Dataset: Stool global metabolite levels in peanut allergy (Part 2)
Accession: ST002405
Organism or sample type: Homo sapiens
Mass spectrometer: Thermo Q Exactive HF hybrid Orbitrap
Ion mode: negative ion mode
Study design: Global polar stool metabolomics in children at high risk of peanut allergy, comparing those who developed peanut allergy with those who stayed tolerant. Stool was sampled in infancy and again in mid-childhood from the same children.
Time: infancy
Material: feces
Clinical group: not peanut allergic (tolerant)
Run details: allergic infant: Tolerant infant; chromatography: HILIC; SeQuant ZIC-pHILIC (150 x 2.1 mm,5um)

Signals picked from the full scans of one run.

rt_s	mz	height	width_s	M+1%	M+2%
680	89.043	3.9e4	8	-	-
681	507.150	7.6e4	11	-	-
681	91.039	4.3e4	21	-	-
681	301.071	4.0e4	12	-	-
681	93.018	3.7e4	17	-	-
682	188.008	1.5e5	14	-	-
682	351.104	8.7e4	30	-	-
682	177.022	6.7e4	17	-	-
682	176.567	6.6e4	16	-	-
682	91.039	6.3e4	25	-	-
682	170.045	6.0e4	15	-	-
684	173.045	9.8e4	28	-	-
684	474.172	5.8e4	18	-	-
684	83.494	4.7e4	13	-	-
684	197.975	3.8e4	16	-	-
685	79.956	9.5e4	9	-	-
685	386.157	7.6e4	14	-	-
685	391.103	7.0e4	12	-	-
685	272.125	5.8e4	17	-	-
685	151.039	5.2e4	18	-	-
685	253.083	4.9e4	15	-	-
685	189.053	4.2e4	11	-	-
685	192.574	4.1e4	12	-	-
685	289.140	3.7e4	12	-	-
687	167.997	2.3e5	14	-	-
687	188.102	2.2e5	16	5	-
687	207.989	1.8e5	16	-	-
687	144.066	1.7e5	12	-	-
687	125.006	1.3e5	10	-	-
687	209.045	1.1e5	14	-	-
687	149.986	7.1e4	13	-	-
687	233.104	7.1e4	46	-	-
687	118.050	5.2e4	7	-	-
687	79.956	4.9e4	12	-	-
687	124.335	4.7e4	12	-	-
687	123.679	4.7e4	13	-	-
687	271.141	4.4e4	16	-	-
687	72.020	4.3e4	11	-	-
687	288.120	4.2e4	28	-	-
688	144.066	1.5e5	14	-	-
688	115.076	1.1e5	22	-	-
688	125.003	7.1e4	7	-	-
688	149.986	6.8e4	11	-	-
688	132.029	6.1e4	13	-	-
688	166.050	5.7e4	14	-	-
688	129.055	5.4e4	37	-	-
688	155.034	5.3e4	16	-	-
688	135.044	4.8e4	26	-	-
688	134.960	4.6e4	28	-	-
688	339.093	4.0e4	56	-	-
689	123.981	2.1e5	7	-	-
689	116.071	1.0e5	10	-	-
689	161.056	6.0e4	17	-	-
689	79.956	5.4e4	17	-	-
689	93.018	4.8e4	20	-	-
689	368.077	3.8e4	13	-	-
691	348.123	6.3e4	13	-	-
691	175.024	5.4e4	11	-	-
691	226.035	5.2e4	16	-	-
691	224.056	4.8e4	18	-	-
691	199.072	4.7e4	20	-	-
691	90.027	4.0e4	12	-	-
691	232.046	3.7e4	21	-	-
693	94.029	1.0e5	16	-	-
693	144.077	7.9e4	14	-	-
693	178.017	7.7e4	17	-	-
693	96.976	7.0e4	11	-	-
693	117.018	4.9e4	32	-	-
693	393.100	4.0e4	13	-	-
694	189.040	7.4e4	40	-	-
694	111.019	6.5e4	20	-	-
695	265.083	1.5e5	16	-	-
695	87.008	6.7e4	27	-	-
696	268.086	1.9e5	18	20	-
696	172.957	9.4e4	18	-	-
696	96.969	8.0e4	11	-	-
696	94.996	7.4e4	31	-	-
696	297.972	6.3e4	14	-	-
696	466.123	5.2e4	17	-	-
696	469.194	4.6e4	16	-	-
698	183.029	1.3e5	18	-	-
698	121.029	1.1e5	9	-	-
698	94.963	9.4e4	13	-	-
698	98.024	4.5e4	38	-	-
698	328.125	3.7e4	11	-	-
699	95.979	1.7e5	27	12	-
699	76.969	1.2e5	21	-	-
699	376.100	7.8e4	13	-	-
699	215.056	6.5e4	17	-	-
699	132.529	5.3e4	16	-	-
699	235.046	5.2e4	37	-	-
700	201.040	1.3e5	14	-	-
700	246.044	1.1e5	14	22	-
700	191.019	9.1e4	16	-	-
700	118.050	8.9e4	14	-	-
700	309.083	7.7e4	36	-	-
700	223.046	7.4e4	20	-	-
700	148.093	6.3e4	11	-	-
700	92.021	4.9e4	47	-	-
700	293.042	4.5e4	12	-	-
700	287.172	4.2e4	20	-	-
702	101.060	1.6e5	31	-	-
702	316.115	1.1e5	24	17	-
702	428.167	8.0e4	14	-	-
702	452.179	7.1e4	13	-	-
702	131.045	6.6e4	10	-	-
702	151.039	5.3e4	17	-	-
702	303.072	3.7e4	21	-	-
704	146.013	2.4e5	8	-	-
704	308.099	1.6e5	34	-	-
704	256.130	1.3e5	14	16	-
704	275.088	1.3e5	22	-	-
704	225.007	8.3e4	21	-	-
704	203.056	6.9e4	49	-	-
704	91.039	6.0e4	34	-	-
704	300.353	5.8e4	13	-	-
704	288.084	4.6e4	17	-	-
704	273.062	4.5e4	13	-	-
704	320.011	4.4e4	12	-	-
704	127.076	4.3e4	18	-	-
704	317.097	4.0e4	12	-	-
704	186.025	4.0e4	7	-	-
704	147.042	3.9e4	12	-	-
704	349.161	3.9e4	16	-	-
705	223.028	9.6e4	13	-	-
705	315.081	7.3e4	12	-	-
705	321.083	6.7e4	17	-	-
705	130.050	5.9e4	21	-	-
705	557.189	5.7e4	14	-	-
705	131.061	5.2e4	22	-	-
705	131.007	5.1e4	9	-	-
705	131.045	4.8e4	7	-	-
705	232.043	4.4e4	15	-	-
705	263.089	3.7e4	20	-	-
707	222.044	9.3e4	18	-	-
707	217.035	7.9e4	25	-	-
707	78.958	7.5e4	16	-	-
707	241.046	7.5e4	15	-	-
707	118.050	6.4e4	15	-	-
707	228.051	4.0e4	26	-	-
708	198.040	2.5e5	15	7	-
708	146.077	2.3e5	9	-	-
708	166.014	1.4e5	24	-	-
708	159.066	7.4e4	54	-	-
708	148.094	4.5e4	14	-	-
708	398.076	4.5e4	19	-	-
708	347.110	4.0e4	24	-	-
708	163.024	3.8e4	20	-	-
708	186.026	3.8e4	9	-	-
709	249.061	2.3e5	15	9	-
709	290.070	1.7e5	15	21	18
709	146.014	1.7e5	13	-	-
709	74.993	1.0e5	11	-	-
709	166.054	1.0e5	65	-	-
709	256.057	8.4e4	15	-	-
709	278.088	6.6e4	37	-	-
709	300.084	5.7e4	22	-	-
711	224.067	2.1e5	13	-	-
711	162.040	1.5e5	17	-	-
711	205.071	1.3e5	20	-	-
711	94.963	7.7e4	15	-	-
711	239.077	5.9e4	17	-	-
711	103.998	5.0e4	41	-	-
711	131.007	4.6e4	7	-	-
711	302.099	4.5e4	10	-	-
711	119.034	4.2e4	31	-	-
711	185.995	3.9e4	9	-	-
712	182.045	2.0e5	14	9	-
712	116.049	1.5e5	18	-	-
712	115.076	1.1e5	23	-	-
712	280.104	7.7e4	17	-	-
712	318.094	4.5e4	17	-	-
712	176.056	4.1e4	19	-	-
714	80.011	7.0e4	62	-	-
714	143.034	6.3e4	24	-	-
714	271.141	3.9e4	12	-	-
715	249.098	8.7e4	14	-	-
715	113.024	7.5e4	21	-	-
715	303.083	5.7e4	24	-	-
715	130.050	4.9e4	9	-	-
715	157.014	4.8e4	17	-	-
715	174.082	4.6e4	13	-	-
715	330.094	4.5e4	14	-	-
715	75.044	3.8e4	41	-	-
717	234.062	1.7e5	33	-	-
717	276.072	1.4e5	14	7	-
717	181.014	1.3e5	18	6	-
717	142.050	1.2e5	17	-	-
717	260.077	9.3e4	28	-	-
717	138.019	8.9e4	36	-	-
717	94.029	8.5e4	13	-	-
717	165.040	8.4e4	17	-	-
717	101.023	7.8e4	40	-	-
717	207.050	7.5e4	30	-	-
717	111.019	6.7e4	35	-	-
717	123.901	6.4e4	25	-	-
717	219.051	6.3e4	49	-	-
717	165.019	4.8e4	20	-	-
718	148.033	2.4e5	7	-	-
718	432.174	1.5e5	17	-	-
718	121.029	1.4e5	20	-	-
718	266.088	1.1e5	15	-	-
718	132.056	9.6e4	14	-	-
718	128.034	9.3e4	9	-	-
718	147.061	8.7e4	10	-	-
718	160.061	8.6e4	24	-	-
718	115.039	8.1e4	22	-	-
718	231.062	7.8e4	17	-	-
718	318.130	5.8e4	21	-	-
718	174.062	5.6e4	17	-	-
718	217.036	5.0e4	14	-	-
718	336.130	4.8e4	14	-	-
718	166.957	4.7e4	17	-	-
718	129.055	4.5e4	13	-	-
718	85.028	4.4e4	43	-	-
718	290.088	4.1e4	17	-	-
718	323.098	4.0e4	22	-	-
718	122.967	3.9e4	40	-	-
718	112.039	3.8e4	10	-	-
719	187.024	1.1e5	15	-	-
719	96.969	9.3e4	12	-	-
719	173.045	8.7e4	11	-	-
719	146.082	7.7e4	14	-	-
719	114.055	7.2e4	32	-	-
719	94.963	6.0e4	21	-	-
719	178.043	4.2e4	20	-	-
719	192.051	3.9e4	17	-	-
721	189.040	7.3e4	11	-	-
721	87.008	6.4e4	12	-	-
721	233.104	5.5e4	58	-	-
721	474.146	4.9e4	12	-	-
721	273.073	4.1e4	31	-	-
722	154.011	1.6e5	12	-	-
722	212.056	1.1e5	12	-	-
722	299.136	9.7e4	17	-	-
722	103.039	5.8e4	20	-	-
722	92.021	5.5e4	53	-	-
722	135.044	3.8e4	29	-	-
724	193.017	1.8e5	29	-	-
724	239.067	8.7e4	14	-	-
724	132.057	7.9e4	7	-	-
724	132.002	7.3e4	9	-	-
724	147.062	7.0e4	7	-	-
724	101.024	6.9e4	12	-	-
724	146.997	6.5e4	9	-	-
724	236.077	5.2e4	30	-	-
724	165.055	4.8e4	44	-	-
724	245.078	4.8e4	22	-	-
724	96.975	4.4e4	17	-	-
724	258.109	3.9e4	14	-	-
724	185.045	3.8e4	15	-	-
725	202.035	1.9e5	15	10	-
725	297.098	1.8e5	12	16	-
725	315.039	1.6e5	17	13	-
725	95.979	6.6e4	11	-	-
725	264.073	6.0e4	29	-	-
725	253.119	5.6e4	12	-	-
725	134.960	4.8e4	31	-	-
725	221.067	4.8e4	8	-	-
725	261.073	4.3e4	18	-	-
725	94.997	4.2e4	11	-	-
726	291.168	1.3e5	19	-	-
726	121.029	1.1e5	24	-	-
726	495.170	1.1e5	30	21	13
726	168.030	6.7e4	17	-	-
726	243.051	4.8e4	24	-	-
726	151.039	4.3e4	11	-	-
726	452.179	4.3e4	14	-	-
726	290.099	3.9e4	18	-	-
728	124.007	8.5e4	10	-	-
728	201.051	6.3e4	14	-	-
728	119.034	5.3e4	15	-	-
728	203.002	4.5e4	14	-	-
729	74.024	7.2e4	15	-	-
729	224.023	4.8e4	15	-	-
729	123.901	4.0e4	19	-	-
729	129.091	3.8e4	42	-	-
729	89.008	3.7e4	16	-	-
731	214.048	2.3e5	12	-	-
731	108.042	1.9e5	12	-	-
731	246.062	1.3e5	18	12	-
731	248.023	8.4e4	24	-	-
731	115.039	5.9e4	7	-	-
731	218.086	4.5e4	16	-	-
732	173.009	1.1e5	15	-	-
732	165.040	6.1e4	22	-	-
732	278.125	4.1e4	17	-	-
733	234.025	5.2e4	16	-	-
733	274.152	4.6e4	18	-	-
735	211.025	2.1e5	12	8	-
735	247.093	1.4e5	18	11	-
735	190.035	8.1e4	14	-	-
735	161.009	5.9e4	22	-	-
736	243.018	1.2e5	15	-	-
736	132.066	7.8e4	11	-	-
736	124.007	5.8e4	5	-	-
736	304.067	4.1e4	27	-	-
737	232.046	7.8e4	20	-	-
737	174.046	4.7e4	11	-	-
737	127.076	3.9e4	30	-	-
739	229.046	1.1e5	16	-	-
739	244.094	6.7e4	19	-	-
740	129.018	1.2e5	5	-	-
740	349.184	6.1e4	11	-	-
740	128.035	5.5e4	20	-	-
740	94.996	4.4e4	4	-	-
740	261.061	3.9e4	18	-	-
741	196.070	1.6e5	12	-	-
741	115.076	1.4e5	60	-	-
741	193.014	8.5e4	13	-	-
741	237.084	6.3e4	13	-	-
741	102.055	4.6e4	17	-	-
741	151.039	4.4e4	43	-	-
743	116.996	9.6e4	16	-	-
743	146.997	6.1e4	20	-	-
743	199.036	5.6e4	13	-	-
743	121.026	5.2e4	10	-	-
743	85.029	4.5e4	21	-	-
743	145.050	3.8e4	18	-	-
744	246.146	6.1e4	17	-	-
744	165.055	3.9e4	21	-	-
745	286.068	5.4e4	14	-	-
745	113.024	5.1e4	24	-	-
745	114.055	4.6e4	18	-	-
745	99.008	4.0e4	18	-	-
745	519.157	4.0e4	34	37	-
746	130.087	1.3e5	519	-	-
746	131.034	6.5e4	18	-	-
746	165.019	4.6e4	40	-	-
746	90.027	4.5e4	67	-	-
748	129.019	1.9e5	24	-	-
748	371.157	7.1e4	14	19	-
748	111.019	5.6e4	21	-	-
748	112.039	4.5e4	16	-	-
749	190.971	1.7e5	6	5	-
749	121.029	1.5e5	32	-	-
749	191.066	1.4e5	9	9	-
749	223.028	1.3e5	14	-	-
749	203.067	8.0e4	21	-	-
749	335.146	5.2e4	18	-	-
749	94.963	4.6e4	6	-	-
749	119.034	4.0e4	15	-	-
749	140.965	3.8e4	22	-	-
750	92.021	4.7e4	56	-	-
750	103.039	4.0e4	20	-	-
750	128.034	3.9e4	10	-	-
751	341.109	2.5e5	44	-	-
751	405.115	1.1e5	13	18	-
751	101.023	9.6e4	14	-	-
751	244.141	8.6e4	17	-	-
751	159.066	6.9e4	18	-	-
751	166.957	6.0e4	60	-	-
751	115.039	4.4e4	23	-	-
751	230.013	4.3e4	13	-	-
751	93.000	4.1e4	64	-	-
753	242.114	2.0e5	14	10	-
753	166.014	1.9e5	26	9	-
753	278.052	9.2e4	13	-	-
753	221.971	5.7e4	15	-	-
753	130.998	5.0e4	10	-	-
753	210.051	4.6e4	12	-	-
753	91.039	4.5e4	18	-	-
753	134.960	4.4e4	27	-	-
753	217.046	4.0e4	13	-	-
753	96.976	4.0e4	5	-	-
753	190.017	3.8e4	15	-	-
754	164.056	1.8e5	14	-	-
754	132.066	5.6e4	5	-	-
754	103.003	5.1e4	10	-	-
754	274.105	4.6e4	12	-	-
754	221.066	4.6e4	31	-	-
754	210.052	4.3e4	10	-	-
754	89.039	3.9e4	14	-	-
755	216.135	2.2e5	14	-	-
755	404.105	7.2e4	46	-	-
755	295.067	3.9e4	16	-	-
757	251.115	9.6e4	15	-	-
757	233.030	6.8e4	5	-	-
757	157.014	6.3e4	18	-	-
757	266.088	4.4e4	13	-	-
757	89.038	4.4e4	37	-	-
757	115.039	4.0e4	11	-	-
757	156.943	4.0e4	29	-	-
758	296.089	2.2e5	13	14	-
758	94.996	4.5e4	19	-	-
758	85.028	4.0e4	31	-	-
758	102.055	3.8e4	9	-	-
759	332.110	8.4e4	15	16	-
759	261.145	7.2e4	20	-	-
759	209.030	4.7e4	23	-	-
760	132.066	1.5e5	13	-	-
760	111.008	8.1e4	11	-	-
760	98.024	8.0e4	20	-	-
760	96.976	4.3e4	9	-	-
760	321.083	4.3e4	13	-	-
760	260.125	3.9e4	23	-	-
760	122.967	3.8e4	34	-	-
762	397.062	1.4e5	14	13	-
762	129.055	4.7e4	28	-	-
764	284.136	4.8e4	15	-	-
